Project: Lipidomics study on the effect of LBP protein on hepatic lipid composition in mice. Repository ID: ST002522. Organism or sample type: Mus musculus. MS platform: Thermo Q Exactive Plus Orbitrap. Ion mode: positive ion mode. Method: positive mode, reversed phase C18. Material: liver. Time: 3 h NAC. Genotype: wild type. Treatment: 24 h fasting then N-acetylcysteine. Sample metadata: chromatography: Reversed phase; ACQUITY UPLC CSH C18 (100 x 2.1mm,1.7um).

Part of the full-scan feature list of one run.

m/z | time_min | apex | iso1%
896.769 | 17.05 | 5.3e6 | 59
749.737 | 17.05 | 5.2e6 | 51
810.599 | 17.05 | 5.0e6 | 50
786.599 | 17.05 | 4.7e6 | 48
768.553 | 17.05 | 2.9e6 | 43
782.567 | 17.05 | 2.3e6 | 59
839.745 | 17.05 | 2.2e6 | -
760.581 | 17.05 | 2.0e6 | -
285.221 | 17.05 | 2.0e6 | -
815.697 | 17.05 | 1.7e6 | -
923.788 | 17.05 | 1.7e6 | -
914.892 | 17.05 | 1.7e6 | 91
870.755 | 17.05 | 1.6e6 | 55
921.779 | 17.05 | 1.5e6 | -
627.534 | 17.05 | 1.4e6 | -
846.751 | 17.05 | 1.3e6 | 61
638.572 | 17.05 | 1.3e6 | -
792.552 | 17.05 | 1.1e6 | -
662.572 | 17.05 | 1.0e6 | -
812.655 | 17.05 | 9.8e5 | -
946.785 | 17.05 | 8.9e5 | -
948.800 | 17.05 | 7.6e5 | -
511.471 | 17.07 | 5.2e6 | -
888.874 | 17.07 | 2.7e6 | 67
891.776 | 17.07 | 2.2e6 | 61
869.793 | 17.07 | 2.0e6 | 47
959.801 | 17.07 | 1.8e6 | -
898.822 | 17.07 | 1.2e6 | -
988.870 | 17.07 | 1.2e6 | 74
1019.951 | 17.09 | 8.6e6 | -
933.786 | 17.09 | 4.7e6 | -
962.851 | 17.09 | 4.5e6 | -
680.479 | 17.09 | 1.2e6 | -
391.284 | 17.09 | 1.1e6 | -
872.808 | 17.09 | 1.1e6 | -
635.544 | 17.09 | 7.5e5 | -
935.802 | 17.10 | 2.8e6 | -
664.456 | 17.10 | 1.2e6 | -
210.079 | 17.10 | 1.0e6 | -
269.211 | 17.10 | 7.9e5 | -
